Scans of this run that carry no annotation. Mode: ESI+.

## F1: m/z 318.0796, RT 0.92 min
mz:141.069 ab:86
mz:149.062 ab:126
mz:165.995 ab:97
mz:169.021 ab:81
mz:170.026 ab:220
mz:171.963 ab:166
mz:173.987 ab:158
mz:175.072 ab:89
mz:188.041 ab:244
mz:195.045 ab:121
mz:202.061 ab:110
mz:207.979 ab:145
mz:236.027 ab:118
mz:254.035 ab:252
mz:272.049 ab:999
mz:273.053 ab:113
mz:290.059 ab:779
mz:293.027 ab:220
mz:295.064 ab:626
mz:297.050 ab:83
mz:313.057 ab:148
mz:313.082 ab:129

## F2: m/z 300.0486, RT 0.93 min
mz:83.084 ab:86
mz:101.985 ab:63
mz:117.926 ab:110
mz:122.059 ab:104
mz:133.099 ab:65
mz:154.996 ab:63
mz:170.052 ab:88
mz:171.960 ab:203
mz:189.969 ab:101
mz:195.106 ab:125
mz:195.937 ab:153
mz:254.040 ab:227
mz:255.031 ab:121
mz:259.041 ab:142
mz:272.048 ab:999
mz:273.053 ab:71
mz:274.046 ab:93
mz:277.045 ab:99
mz:290.058 ab:682
mz:291.065 ab:63
mz:295.061 ab:669
mz:296.055 ab:60

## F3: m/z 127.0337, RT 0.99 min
mz:84.042 ab:130
mz:84.959 ab:999
mz:102.946 ab:141
mz:102.972 ab:254
mz:109.032 ab:135
mz:117.009 ab:96
mz:120.976 ab:96

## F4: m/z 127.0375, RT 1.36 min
mz:82.064 ab:74
mz:84.958 ab:366
mz:97.953 ab:66
mz:99.043 ab:39
mz:99.084 ab:57
mz:102.971 ab:70
mz:106.973 ab:50
mz:108.983 ab:30
mz:116.037 ab:54
mz:127.039 ab:999

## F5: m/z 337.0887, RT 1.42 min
mz:85.102 ab:473
mz:139.012 ab:368
mz:157.030 ab:491
mz:165.984 ab:350
mz:191.885 ab:350
mz:206.113 ab:999
mz:207.122 ab:561
mz:232.919 ab:438
mz:234.995 ab:350
mz:241.001 ab:456
mz:270.918 ab:350
mz:278.032 ab:596
mz:286.951 ab:333
mz:292.943 ab:350
mz:307.040 ab:648
mz:308.891 ab:368
mz:309.976 ab:403
mz:314.976 ab:526
mz:317.065 ab:456
mz:320.223 ab:473
mz:333.049 ab:386
mz:335.216 ab:403

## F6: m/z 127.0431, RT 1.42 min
mz:84.958 ab:354
mz:97.026 ab:64
mz:100.990 ab:38
mz:102.947 ab:43
mz:109.027 ab:66
mz:110.056 ab:43
mz:120.983 ab:34
mz:127.040 ab:999

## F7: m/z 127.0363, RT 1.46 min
mz:84.044 ab:58
mz:84.959 ab:562
mz:97.030 ab:39
mz:102.964 ab:58
mz:103.042 ab:60
mz:109.100 ab:41
mz:114.074 ab:67
mz:116.002 ab:34
mz:120.982 ab:105
mz:124.054 ab:51
mz:127.038 ab:999

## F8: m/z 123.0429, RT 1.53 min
mz:105.069 ab:54
mz:106.006 ab:64
mz:107.069 ab:62
mz:119.018 ab:68
mz:123.043 ab:999

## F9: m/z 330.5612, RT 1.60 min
mz:105.034 ab:70
mz:149.063 ab:281
mz:162.053 ab:999
mz:163.054 ab:137
mz:190.048 ab:418
mz:200.002 ab:100
mz:202.019 ab:244
mz:208.035 ab:172
mz:208.061 ab:407
mz:210.048 ab:172
mz:235.996 ab:130
mz:237.037 ab:77
mz:238.037 ab:249
mz:246.006 ab:112
mz:254.032 ab:112
mz:256.048 ab:311
mz:264.014 ab:260
mz:270.289 ab:114
mz:282.028 ab:755
mz:283.033 ab:249
mz:300.037 ab:249
mz:309.928 ab:86

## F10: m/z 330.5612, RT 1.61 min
mz:144.043 ab:157
mz:149.059 ab:122
mz:162.053 ab:999
mz:163.060 ab:74
mz:190.016 ab:120
mz:190.048 ab:213
mz:199.998 ab:53
mz:202.015 ab:66
mz:208.059 ab:282
mz:208.089 ab:59
mz:209.038 ab:77
mz:209.064 ab:67
mz:210.043 ab:86
mz:220.025 ab:109
mz:225.102 ab:53
mz:228.057 ab:88
mz:236.030 ab:118
mz:238.036 ab:93
mz:264.020 ab:232
mz:282.028 ab:642
mz:300.050 ab:86
mz:301.974 ab:54

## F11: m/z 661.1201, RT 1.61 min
mz:162.059 ab:168
mz:208.062 ab:128
mz:210.040 ab:63
mz:220.026 ab:63
mz:238.040 ab:163
mz:246.016 ab:146
mz:252.025 ab:73
mz:254.033 ab:89
mz:256.055 ab:81
mz:264.015 ab:181
mz:265.017 ab:60
mz:273.023 ab:170
mz:282.027 ab:607
mz:283.033 ab:128
mz:300.042 ab:86
mz:439.064 ab:70
mz:452.975 ab:114
mz:453.060 ab:999
mz:454.063 ab:214
mz:455.062 ab:89
mz:471.067 ab:285
mz:472.071 ab:170

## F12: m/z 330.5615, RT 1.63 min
mz:140.070 ab:65
mz:149.063 ab:100
mz:162.055 ab:999
mz:163.059 ab:62
mz:184.008 ab:64
mz:190.048 ab:307
mz:192.031 ab:83
mz:208.032 ab:74
mz:208.060 ab:457
mz:209.063 ab:123
mz:210.042 ab:106
mz:220.024 ab:89
mz:236.042 ab:136
mz:238.039 ab:188
mz:254.036 ab:83
mz:256.055 ab:111
mz:264.020 ab:89
mz:265.023 ab:68
mz:274.063 ab:64
mz:281.997 ab:62
mz:282.029 ab:433
mz:300.040 ab:109

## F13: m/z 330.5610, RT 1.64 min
mz:149.059 ab:122
mz:162.055 ab:999
mz:163.056 ab:163
mz:164.058 ab:62
mz:190.050 ab:312
mz:191.057 ab:55
mz:202.021 ab:77
mz:208.062 ab:473
mz:218.014 ab:89
mz:220.027 ab:132
mz:221.010 ab:87
mz:228.056 ab:139
mz:238.036 ab:140
mz:240.068 ab:77
mz:246.007 ab:82
mz:254.033 ab:91
mz:264.012 ab:91
mz:276.036 ab:57
mz:282.026 ab:639
mz:283.028 ab:70
mz:300.035 ab:103
mz:301.049 ab:63

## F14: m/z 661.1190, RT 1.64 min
mz:162.054 ab:136
mz:208.028 ab:46
mz:208.064 ab:133
mz:209.068 ab:65
mz:220.028 ab:84
mz:246.009 ab:75
mz:252.020 ab:49
mz:264.017 ab:132
mz:273.020 ab:117
mz:282.030 ab:490
mz:300.040 ab:121
mz:446.073 ab:65
mz:453.062 ab:999
mz:454.070 ab:152
mz:455.064 ab:51
mz:455.555 ab:67
mz:457.046 ab:47
mz:471.071 ab:373
mz:472.041 ab:94
mz:472.068 ab:65
mz:473.070 ab:53
mz:475.995 ab:59

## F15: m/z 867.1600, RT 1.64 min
mz:230.053 ab:65
mz:264.017 ab:260
mz:282.027 ab:722
mz:300.038 ab:166
mz:335.922 ab:63
mz:353.036 ab:63
mz:415.397 ab:73
mz:453.064 ab:999
mz:453.991 ab:63
mz:454.058 ab:252
mz:455.072 ab:109
mz:471.076 ab:613
mz:472.074 ab:71
mz:494.094 ab:67
mz:524.522 ab:67
mz:565.483 ab:65
mz:576.852 ab:84
mz:595.994 ab:71
mz:660.115 ab:332
mz:661.117 ab:145
mz:677.210 ab:71
mz:825.959 ab:65

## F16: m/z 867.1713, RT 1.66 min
mz:230.039 ab:110
mz:238.033 ab:110
mz:242.037 ab:68
mz:246.015 ab:68
mz:256.056 ab:71
mz:264.016 ab:99
mz:282.026 ab:374
mz:300.042 ab:139
mz:453.063 ab:999
mz:454.073 ab:115
mz:464.044 ab:65
mz:471.072 ab:246
mz:472.067 ab:246
mz:476.060 ab:68
mz:656.087 ab:112
mz:660.117 ab:178
mz:661.126 ab:152
mz:665.359 ab:97
mz:736.717 ab:73
mz:748.340 ab:68
mz:757.453 ab:94
mz:773.029 ab:86

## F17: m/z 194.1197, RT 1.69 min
mz:84.960 ab:102
mz:119.048 ab:62
mz:120.077 ab:65
mz:130.087 ab:74
mz:135.043 ab:68
mz:142.978 ab:68
mz:148.977 ab:55
mz:156.968 ab:86
mz:162.057 ab:77
mz:170.005 ab:74
mz:171.045 ab:55
mz:179.036 ab:86
mz:179.990 ab:68
mz:194.117 ab:999

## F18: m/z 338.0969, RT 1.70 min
mz:83.021 ab:75
mz:114.087 ab:68
mz:137.074 ab:95
mz:188.174 ab:85
mz:205.073 ab:65
mz:206.117 ab:999
mz:207.131 ab:143
mz:210.083 ab:61
mz:218.016 ab:72
mz:228.922 ab:119
mz:247.047 ab:72
mz:252.943 ab:78
mz:253.993 ab:106
mz:264.017 ab:68
mz:271.048 ab:75
mz:275.021 ab:130
mz:281.949 ab:72
mz:292.038 ab:95
mz:308.980 ab:78
mz:317.949 ab:102
mz:319.205 ab:61
mz:336.229 ab:528

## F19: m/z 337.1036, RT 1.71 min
mz:115.068 ab:25
mz:162.052 ab:18
mz:186.925 ab:19
mz:197.008 ab:13
mz:202.943 ab:13
mz:206.118 ab:83
mz:206.929 ab:15
mz:207.130 ab:14
mz:220.017 ab:12
mz:228.053 ab:15
mz:257.049 ab:21
mz:277.978 ab:13
mz:282.046 ab:21
mz:295.038 ab:17
mz:312.893 ab:16
mz:312.938 ab:13
mz:315.962 ab:13
mz:322.927 ab:14
mz:329.999 ab:14
mz:331.230 ab:14
mz:335.167 ab:28
mz:337.105 ab:999

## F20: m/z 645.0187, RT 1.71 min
mz:145.030 ab:468
mz:268.880 ab:312
mz:294.094 ab:406
mz:319.989 ab:390
mz:344.920 ab:468
mz:363.273 ab:702
mz:367.949 ab:624
mz:374.966 ab:359
mz:376.969 ab:359
mz:406.827 ab:343
mz:409.415 ab:328
mz:465.747 ab:312
mz:468.273 ab:484
mz:512.017 ab:437
mz:514.657 ab:468
mz:516.956 ab:452
mz:531.572 ab:515
mz:557.020 ab:452
mz:568.026 ab:749
mz:607.808 ab:406
mz:621.488 ab:562
mz:645.025 ab:999

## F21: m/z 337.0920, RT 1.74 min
mz:107.050 ab:908
mz:146.894 ab:484
mz:152.105 ab:484
mz:173.064 ab:605
mz:191.064 ab:848
mz:210.045 ab:727
mz:232.085 ab:939
mz:257.156 ab:848
mz:259.043 ab:484
mz:277.064 ab:727
mz:282.035 ab:969
mz:296.994 ab:999
mz:303.967 ab:636
mz:307.009 ab:484
mz:315.669 ab:787
mz:330.922 ab:575
mz:335.206 ab:545

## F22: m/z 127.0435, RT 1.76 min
mz:81.022 ab:326
mz:84.960 ab:999
mz:91.023 ab:356
mz:97.985 ab:198
mz:99.019 ab:307
mz:102.972 ab:198

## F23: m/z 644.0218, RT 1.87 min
mz:101.003 ab:604
mz:186.079 ab:625
mz:203.039 ab:500
mz:256.052 ab:583
mz:296.059 ab:583
mz:311.951 ab:791
mz:327.139 ab:666
mz:413.995 ab:625
mz:426.887 ab:999
mz:428.476 ab:520
mz:478.990 ab:500
mz:480.526 ab:500
mz:488.083 ab:583
mz:525.779 ab:583
mz:526.037 ab:541
mz:529.279 ab:625
mz:538.067 ab:749
mz:540.926 ab:500
mz:541.186 ab:541
mz:563.090 ab:500
mz:636.854 ab:812
mz:642.187 ab:479

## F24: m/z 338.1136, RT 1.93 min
mz:120.059 ab:121
mz:120.080 ab:184
mz:130.065 ab:999
mz:135.068 ab:212
mz:176.070 ab:144
mz:182.985 ab:115
mz:189.006 ab:172
mz:219.147 ab:396
mz:220.143 ab:161
mz:221.149 ab:121
mz:234.122 ab:144
mz:236.035 ab:184
mz:248.966 ab:161
mz:250.943 ab:172
mz:255.080 ab:167
mz:282.994 ab:121
mz:287.043 ab:132
mz:294.025 ab:172
mz:302.885 ab:132
mz:304.928 ab:201
mz:320.155 ab:121
mz:331.011 ab:195

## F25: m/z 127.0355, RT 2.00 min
mz:81.032 ab:70
mz:84.959 ab:733
mz:102.968 ab:216
mz:109.027 ab:57
mz:109.062 ab:73
mz:127.038 ab:999

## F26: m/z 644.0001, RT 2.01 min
mz:177.053 ab:75
mz:276.883 ab:78
mz:283.036 ab:75
mz:309.995 ab:104
mz:320.111 ab:72
mz:347.211 ab:78
mz:349.061 ab:62
mz:380.011 ab:68
mz:381.069 ab:68
mz:400.411 ab:94
mz:401.960 ab:62
mz:436.129 ab:75
mz:451.148 ab:65
mz:469.767 ab:68
mz:487.769 ab:68
mz:490.850 ab:137
mz:492.037 ab:81
mz:494.345 ab:65
mz:532.107 ab:88
mz:611.975 ab:65
mz:625.040 ab:72
mz:644.007 ab:999

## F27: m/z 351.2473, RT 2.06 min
mz:86.058 ab:93
mz:107.049 ab:101
mz:139.035 ab:106
mz:150.057 ab:134
mz:154.997 ab:114
mz:177.047 ab:97
mz:206.116 ab:999
mz:206.156 ab:146
mz:207.127 ab:101
mz:226.032 ab:97
mz:282.026 ab:106
mz:291.078 ab:114
mz:300.093 ab:110
mz:313.028 ab:162
mz:313.095 ab:93
mz:321.057 ab:93
mz:322.941 ab:93
mz:328.739 ab:179
mz:332.181 ab:101
mz:335.815 ab:97
mz:349.120 ab:110
mz:351.246 ab:617

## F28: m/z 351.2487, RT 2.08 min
mz:99.085 ab:53
mz:128.106 ab:98
mz:129.055 ab:49
mz:136.952 ab:59
mz:172.868 ab:80
mz:185.165 ab:66
mz:190.090 ab:53
mz:202.123 ab:49
mz:202.197 ab:59
mz:206.119 ab:999
mz:207.121 ab:154
mz:208.926 ab:49
mz:221.096 ab:55
mz:231.004 ab:70
mz:239.154 ab:96
mz:258.877 ab:53
mz:265.957 ab:57
mz:304.125 ab:57
mz:322.166 ab:59
mz:342.204 ab:55
mz:349.202 ab:78
mz:351.249 ab:252

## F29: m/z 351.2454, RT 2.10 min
mz:89.059 ab:92
mz:128.107 ab:116
mz:132.976 ab:86
mz:149.053 ab:156
mz:150.061 ab:89
mz:162.061 ab:101
mz:177.063 ab:92
mz:206.118 ab:999
mz:207.101 ab:73
mz:207.121 ab:104
mz:212.037 ab:110
mz:227.130 ab:98
mz:228.916 ab:70
mz:237.116 ab:79
mz:244.167 ab:79
mz:305.901 ab:89
mz:317.939 ab:70
mz:330.869 ab:70
mz:333.291 ab:67
mz:349.183 ab:104
mz:349.238 ab:86
mz:351.243 ab:504

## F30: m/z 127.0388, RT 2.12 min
mz:83.085 ab:62
mz:84.959 ab:189
mz:85.074 ab:51
mz:102.967 ab:55
mz:108.045 ab:69
mz:127.039 ab:999

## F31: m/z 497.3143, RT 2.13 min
mz:143.004 ab:53
mz:147.041 ab:169
mz:196.179 ab:57
mz:271.121 ab:61
mz:288.098 ab:63
mz:329.894 ab:57
mz:333.161 ab:55
mz:346.199 ab:68
mz:351.273 ab:59
mz:353.926 ab:55
mz:371.201 ab:66
mz:378.260 ab:70
mz:379.268 ab:57
mz:387.472 ab:55
mz:425.390 ab:55
mz:426.972 ab:68
mz:437.869 ab:72
mz:440.244 ab:74
mz:449.091 ab:74
mz:495.265 ab:80
mz:495.297 ab:59
mz:497.318 ab:999

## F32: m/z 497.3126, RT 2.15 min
mz:84.081 ab:133
mz:120.988 ab:73
mz:147.042 ab:80
mz:147.065 ab:85
mz:155.109 ab:70
mz:190.963 ab:75
mz:204.101 ab:68
mz:210.105 ab:75
mz:242.099 ab:70
mz:258.104 ab:65
mz:278.195 ab:93
mz:303.165 ab:175
mz:307.091 ab:83
mz:323.054 ab:138
mz:348.222 ab:65
mz:360.225 ab:160
mz:378.255 ab:178
mz:400.930 ab:65
mz:401.937 ab:95
mz:410.917 ab:70
mz:435.472 ab:75
mz:497.314 ab:999

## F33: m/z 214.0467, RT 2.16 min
mz:84.959 ab:119
mz:91.906 ab:60
mz:97.105 ab:86
mz:125.987 ab:43
mz:131.928 ab:50
mz:135.082 ab:45
mz:140.984 ab:52
mz:143.975 ab:41
mz:143.994 ab:43
mz:149.035 ab:43
mz:151.939 ab:78
mz:162.009 ab:63
mz:165.011 ab:39
mz:166.083 ab:54
mz:167.056 ab:58
mz:183.011 ab:71
mz:184.928 ab:73
mz:188.993 ab:47
mz:193.001 ab:41
mz:214.048 ab:999

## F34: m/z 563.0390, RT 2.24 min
mz:116.024 ab:39
mz:144.062 ab:38
mz:193.999 ab:41
mz:239.058 ab:50
mz:271.025 ab:76
mz:291.001 ab:54
mz:293.015 ab:999
mz:294.013 ab:105
mz:295.013 ab:235
mz:311.026 ab:40
mz:313.021 ab:60
mz:331.275 ab:35
mz:367.989 ab:43
mz:416.103 ab:43
mz:421.070 ab:43
mz:442.006 ab:38
mz:459.964 ab:48
mz:471.933 ab:45
mz:481.018 ab:36
mz:517.349 ab:63
mz:519.058 ab:41
mz:542.184 ab:36

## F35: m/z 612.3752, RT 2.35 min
mz:91.041 ab:89
mz:118.085 ab:999
mz:143.025 ab:79
mz:144.071 ab:103
mz:227.104 ab:76
mz:271.111 ab:68
mz:280.072 ab:79
mz:290.019 ab:81
mz:314.038 ab:97
mz:352.060 ab:76
mz:398.310 ab:108
mz:405.653 ab:70
mz:421.932 ab:76
mz:466.273 ab:100
mz:472.397 ab:87
mz:495.218 ab:79
mz:495.307 ab:287
mz:496.295 ab:357
mz:524.375 ab:76
mz:549.358 ab:70
mz:550.950 ab:81
mz:612.373 ab:295

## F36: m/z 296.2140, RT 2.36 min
mz:86.094 ab:82
mz:127.072 ab:90
mz:129.101 ab:79
mz:158.118 ab:257
mz:162.058 ab:85
mz:163.954 ab:120
mz:176.931 ab:71
mz:183.954 ab:74
mz:186.092 ab:79
mz:186.144 ab:71
mz:193.021 ab:71
mz:195.005 ab:88
mz:235.051 ab:63
mz:238.176 ab:77
mz:239.042 ab:77
mz:244.972 ab:66
mz:251.089 ab:90
mz:274.000 ab:71
mz:274.997 ab:101
mz:275.079 ab:63
mz:292.266 ab:79
mz:296.215 ab:999

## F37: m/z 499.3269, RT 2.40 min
mz:155.113 ab:31
mz:206.116 ab:42
mz:225.092 ab:42
mz:226.093 ab:55
mz:253.085 ab:26
mz:254.091 ab:28
mz:272.099 ab:21
mz:351.182 ab:26
mz:422.218 ab:29
mz:453.266 ab:34
mz:467.272 ab:85
mz:468.274 ab:30
mz:479.272 ab:28
mz:496.228 ab:32
mz:496.300 ab:999
mz:497.305 ab:360
mz:499.326 ab:117

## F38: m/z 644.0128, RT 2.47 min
mz:263.130 ab:72
mz:276.001 ab:88
mz:324.073 ab:72
mz:340.022 ab:101
mz:344.055 ab:72
mz:383.890 ab:78
mz:386.993 ab:101
mz:407.151 ab:98
mz:411.087 ab:72
mz:412.961 ab:91
mz:422.730 ab:117
mz:438.966 ab:68
mz:458.960 ab:85
mz:470.200 ab:98
mz:494.867 ab:94
mz:499.999 ab:88
mz:546.689 ab:75
mz:569.473 ab:78
mz:576.528 ab:104
mz:626.197 ab:127
mz:640.995 ab:107
mz:644.011 ab:999

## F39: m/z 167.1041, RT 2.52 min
mz:79.052 ab:44
mz:82.028 ab:57
mz:84.959 ab:396
mz:102.969 ab:37
mz:125.986 ab:57
mz:139.113 ab:34
mz:143.009 ab:49
mz:143.977 ab:30
mz:143.996 ab:189
mz:151.012 ab:29
mz:162.005 ab:206
mz:167.103 ab:999

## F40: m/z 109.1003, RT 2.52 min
mz:81.059 ab:81
mz:87.005 ab:91
mz:96.009 ab:47
mz:103.994 ab:70
mz:109.100 ab:999

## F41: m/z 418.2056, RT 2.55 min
mz:87.056 ab:41
mz:123.044 ab:516
mz:132.099 ab:41
mz:165.056 ab:163
mz:203.115 ab:79
mz:235.138 ab:47
mz:236.081 ab:45
mz:236.128 ab:979
mz:237.130 ab:175
mz:253.156 ab:999
mz:254.157 ab:242
mz:269.955 ab:42
mz:286.139 ab:42
mz:306.930 ab:45
mz:329.969 ab:57
mz:336.951 ab:45
mz:338.191 ab:47
mz:377.145 ab:45
mz:400.835 ab:45
mz:408.219 ab:59
mz:413.137 ab:51
mz:418.204 ab:311

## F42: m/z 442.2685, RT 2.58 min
mz:120.070 ab:60
mz:131.011 ab:55
mz:140.953 ab:56
mz:166.964 ab:62
mz:178.081 ab:56
mz:205.131 ab:115
mz:206.118 ab:553
mz:227.127 ab:53
mz:259.082 ab:56
mz:260.162 ab:70
mz:267.035 ab:53
mz:276.207 ab:85
mz:277.208 ab:65
mz:277.902 ab:63
mz:278.195 ab:55
mz:294.184 ab:92
mz:294.218 ab:93
mz:304.931 ab:60
mz:425.235 ab:90
mz:440.207 ab:69
mz:440.256 ab:347
mz:442.266 ab:999

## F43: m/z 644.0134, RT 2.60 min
mz:115.061 ab:91
mz:212.902 ab:91
mz:250.952 ab:84
mz:296.040 ab:81
mz:324.126 ab:91
mz:332.083 ab:87
mz:345.046 ab:103
mz:354.143 ab:94
mz:357.222 ab:115
mz:377.840 ab:81
mz:379.928 ab:100
mz:384.918 ab:81
mz:395.086 ab:119
mz:399.471 ab:84
mz:438.914 ab:84
mz:537.636 ab:112
mz:542.835 ab:87
mz:569.172 ab:112
mz:571.536 ab:94
mz:582.046 ab:122
mz:595.062 ab:106
mz:644.010 ab:999

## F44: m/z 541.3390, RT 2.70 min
mz:100.076 ab:123
mz:147.041 ab:123
mz:171.150 ab:177
mz:181.098 ab:71
mz:205.044 ab:128
mz:206.120 ab:254
mz:230.988 ab:68
mz:261.118 ab:74
mz:277.185 ab:86
mz:338.148 ab:91
mz:342.201 ab:94
mz:346.869 ab:68
mz:358.074 ab:88
mz:359.019 ab:86
mz:387.971 ab:74
mz:393.070 ab:74
mz:403.098 ab:86
mz:426.519 ab:91
mz:445.079 ab:71
mz:482.147 ab:86
mz:509.014 ab:71
mz:541.344 ab:999

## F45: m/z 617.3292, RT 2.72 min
mz:204.976 ab:276
mz:227.928 ab:308
mz:245.935 ab:734
mz:247.933 ab:204
mz:254.927 ab:183
mz:265.945 ab:297
mz:274.934 ab:319
mz:289.946 ab:365
mz:290.926 ab:208
mz:292.941 ab:175
mz:311.945 ab:161
mz:329.959 ab:197
mz:331.953 ab:283
mz:351.961 ab:279
mz:391.980 ab:208
mz:413.974 ab:258
mz:455.979 ab:183
mz:476.012 ab:365
mz:477.995 ab:333
mz:540.004 ab:999
mz:558.015 ab:197
mz:617.325 ab:326

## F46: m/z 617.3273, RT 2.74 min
mz:225.932 ab:210
mz:243.937 ab:284
mz:245.938 ab:816
mz:246.920 ab:202
mz:247.932 ab:374
mz:254.922 ab:243
mz:266.930 ab:359
mz:267.941 ab:232
mz:274.933 ab:277
mz:289.939 ab:243
mz:309.951 ab:329
mz:329.962 ab:202
mz:331.953 ab:217
mz:332.928 ab:161
mz:351.964 ab:187
mz:413.979 ab:202
mz:455.991 ab:195
mz:475.996 ab:468
mz:477.995 ab:236
mz:540.006 ab:999
mz:558.013 ab:400
mz:617.326 ab:307

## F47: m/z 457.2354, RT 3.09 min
mz:83.030 ab:117
mz:144.100 ab:158
mz:173.096 ab:94
mz:257.196 ab:131
mz:271.105 ab:171
mz:275.140 ab:97
mz:284.173 ab:114
mz:304.265 ab:141
mz:309.067 ab:144
mz:320.978 ab:94
mz:359.030 ab:117
mz:375.165 ab:101
mz:379.099 ab:104
mz:380.378 ab:124
mz:391.098 ab:127
mz:399.985 ab:127
mz:402.849 ab:111
mz:407.655 ab:94
mz:423.491 ab:141
mz:425.703 ab:137
mz:455.682 ab:101
mz:457.232 ab:999

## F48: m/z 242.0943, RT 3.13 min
mz:137.058 ab:362
mz:150.069 ab:116
mz:153.049 ab:57
mz:160.048 ab:68
mz:160.986 ab:59
mz:170.064 ab:79
mz:180.007 ab:59
mz:183.074 ab:77
mz:190.053 ab:66
mz:191.004 ab:79
mz:197.012 ab:127
mz:199.079 ab:57
mz:212.071 ab:61
mz:218.011 ab:61
mz:220.024 ab:66
mz:221.082 ab:61
mz:227.067 ab:72
mz:229.081 ab:75
mz:233.003 ab:88
mz:233.089 ab:72
mz:236.139 ab:70
mz:242.094 ab:999

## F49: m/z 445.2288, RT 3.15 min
mz:125.098 ab:39
mz:137.021 ab:54
mz:137.060 ab:426
mz:137.847 ab:60
mz:138.062 ab:67
mz:179.074 ab:60
mz:210.069 ab:55
mz:250.104 ab:43
mz:250.143 ab:566
mz:251.146 ab:198
mz:267.172 ab:675
mz:268.169 ab:61
mz:294.902 ab:48
mz:308.954 ab:64
mz:329.934 ab:46
mz:331.725 ab:48
mz:346.120 ab:46
mz:376.905 ab:51
mz:392.201 ab:57
mz:411.994 ab:57
mz:443.333 ab:54
mz:445.234 ab:999

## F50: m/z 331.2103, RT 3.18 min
mz:149.061 ab:142
mz:150.060 ab:16
mz:152.106 ab:19
mz:158.986 ab:16
mz:162.056 ab:18
mz:198.033 ab:21
mz:200.941 ab:29
mz:222.138 ab:20
mz:235.135 ab:15
mz:266.922 ab:16
mz:272.087 ab:18
mz:282.903 ab:17
mz:288.865 ab:35
mz:293.101 ab:18
mz:295.994 ab:21
mz:306.004 ab:20
mz:309.754 ab:17
mz:311.804 ab:19
mz:326.048 ab:21
mz:326.879 ab:28
mz:329.192 ab:125
mz:331.209 ab:999

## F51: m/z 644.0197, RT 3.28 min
mz:184.998 ab:954
mz:190.087 ab:636
mz:229.131 ab:999
mz:263.091 ab:636
mz:271.083 ab:613
mz:284.194 ab:658
mz:291.153 ab:636
mz:349.051 ab:636
mz:354.951 ab:613
mz:414.934 ab:704
mz:449.452 ab:795
mz:457.154 ab:613
mz:525.452 ab:863
mz:532.887 ab:681
mz:539.094 ab:840
mz:539.965 ab:840
mz:580.933 ab:795
mz:587.427 ab:681
mz:595.010 ab:636
mz:613.914 ab:727
mz:625.257 ab:613
mz:641.257 ab:795

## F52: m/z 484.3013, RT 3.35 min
mz:111.075 ab:79
mz:155.049 ab:82
mz:228.046 ab:85
mz:284.099 ab:91
mz:289.162 ab:97
mz:314.111 ab:85
mz:314.145 ab:94
mz:327.652 ab:88
mz:331.157 ab:88
mz:337.110 ab:79
mz:339.223 ab:134
mz:342.256 ab:79
mz:367.100 ab:85
mz:389.159 ab:121
mz:411.176 ab:79
mz:420.282 ab:97
mz:432.923 ab:79
mz:442.162 ab:94
mz:443.146 ab:91
mz:462.092 ab:128
mz:464.798 ab:91
mz:484.306 ab:999

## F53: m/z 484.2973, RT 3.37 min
mz:99.987 ab:72
mz:139.113 ab:59
mz:148.047 ab:63
mz:176.014 ab:67
mz:185.008 ab:74
mz:221.081 ab:76
mz:233.143 ab:84
mz:259.200 ab:63
mz:261.913 ab:59
mz:284.094 ab:61
mz:286.980 ab:70
mz:302.125 ab:63
mz:335.259 ab:67
mz:336.099 ab:65
mz:337.108 ab:95
mz:405.067 ab:114
mz:430.131 ab:80
mz:438.283 ab:97
mz:449.232 ab:156
mz:470.317 ab:63
mz:479.985 ab:61
mz:484.303 ab:999

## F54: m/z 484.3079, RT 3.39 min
mz:78.073 ab:106
mz:82.052 ab:110
mz:85.024 ab:110
mz:156.074 ab:137
mz:240.063 ab:96
mz:246.915 ab:103
mz:349.231 ab:103
mz:359.268 ab:96
mz:360.047 ab:96
mz:370.897 ab:113
mz:373.020 ab:96
mz:390.277 ab:96
mz:420.285 ab:99
mz:434.394 ab:110
mz:438.294 ab:116
mz:439.312 ab:133
mz:444.994 ab:171
mz:454.935 ab:137
mz:465.472 ab:99
mz:466.290 ab:123
mz:467.308 ab:113
mz:484.305 ab:999

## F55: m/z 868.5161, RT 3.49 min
mz:293.126 ab:112
mz:371.297 ab:109
mz:373.140 ab:92
mz:391.906 ab:143
mz:396.338 ab:102
mz:428.028 ab:95
mz:456.947 ab:170
mz:466.408 ab:105
mz:488.255 ab:95
mz:503.929 ab:116
mz:572.093 ab:99
mz:635.939 ab:112
mz:686.673 ab:112
mz:689.939 ab:136
mz:691.057 ab:95
mz:717.338 ab:139
mz:738.930 ab:95
mz:748.299 ab:156
mz:770.062 ab:109
mz:788.580 ab:119
mz:859.284 ab:105
mz:868.509 ab:999

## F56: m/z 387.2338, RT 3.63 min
mz:133.100 ab:87
mz:146.057 ab:93
mz:157.103 ab:80
mz:175.105 ab:77
mz:181.102 ab:87
mz:209.133 ab:80
mz:223.994 ab:90
mz:226.280 ab:97
mz:247.924 ab:83
mz:267.124 ab:80
mz:270.941 ab:87
mz:324.134 ab:173
mz:325.268 ab:80
mz:333.112 ab:93
mz:341.133 ab:97
mz:357.029 ab:83
mz:357.089 ab:83
mz:368.242 ab:90
mz:371.262 ab:240
mz:376.169 ab:80
mz:385.290 ab:73
mz:387.236 ab:999

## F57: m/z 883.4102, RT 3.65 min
mz:179.072 ab:105
mz:250.143 ab:113
mz:291.067 ab:92
mz:293.031 ab:76
mz:298.120 ab:87
mz:323.093 ab:999
mz:324.094 ab:136
mz:337.109 ab:84
mz:422.158 ab:283
mz:439.186 ab:160
mz:493.195 ab:84
mz:497.291 ab:76
mz:502.723 ab:89
mz:595.652 ab:87
mz:617.192 ab:89
mz:617.247 ab:218
mz:671.361 ab:89
mz:680.509 ab:79
mz:727.164 ab:100
mz:797.238 ab:92
mz:877.404 ab:105
mz:883.411 ab:312

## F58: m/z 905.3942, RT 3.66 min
mz:247.077 ab:53
mz:258.108 ab:43
mz:271.125 ab:47
mz:362.184 ab:50
mz:368.195 ab:45
mz:373.971 ab:43
mz:422.165 ab:47
mz:487.195 ab:58
mz:487.869 ab:45
mz:490.987 ab:48
mz:523.342 ab:52
mz:597.218 ab:65
mz:601.154 ab:43
mz:608.859 ab:45
mz:609.312 ab:58
mz:653.745 ab:45
mz:672.039 ab:52
mz:713.115 ab:47
mz:782.327 ab:55
mz:864.939 ab:48
mz:903.445 ab:65
mz:905.399 ab:999

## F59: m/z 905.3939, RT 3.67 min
mz:188.113 ab:44
mz:233.018 ab:46
mz:259.110 ab:54
mz:299.094 ab:44
mz:302.115 ab:44
mz:402.484 ab:52
mz:476.552 ab:52
mz:499.250 ab:57
mz:540.159 ab:43
mz:576.403 ab:44
mz:597.215 ab:50
mz:611.240 ab:86
mz:682.286 ab:50
mz:683.283 ab:54
mz:705.939 ab:46
mz:723.601 ab:44
mz:789.102 ab:52
mz:822.646 ab:58
mz:823.977 ab:52
mz:830.351 ab:46
mz:903.379 ab:122
mz:905.390 ab:999

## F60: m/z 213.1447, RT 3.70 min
mz:81.029 ab:69
mz:83.022 ab:63
mz:84.962 ab:162
mz:85.101 ab:60
mz:108.042 ab:69
mz:116.997 ab:84
mz:129.077 ab:96
mz:146.039 ab:75
mz:149.926 ab:72
mz:154.994 ab:75
mz:162.001 ab:84
mz:164.068 ab:60
mz:173.005 ab:78
mz:182.036 ab:111
mz:186.968 ab:63
mz:192.076 ab:102
mz:199.979 ab:102
mz:200.976 ab:99
mz:205.028 ab:48
mz:206.027 ab:60
mz:213.146 ab:999

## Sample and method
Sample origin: Homo sapiens
Mass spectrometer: impact
Time: day 24
Extract: ethanol-water (9:1)
Clinical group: healthy
Method: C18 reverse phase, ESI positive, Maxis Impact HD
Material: feces
Study: Malawi Legume Study
Tags: Stool, metabolomics
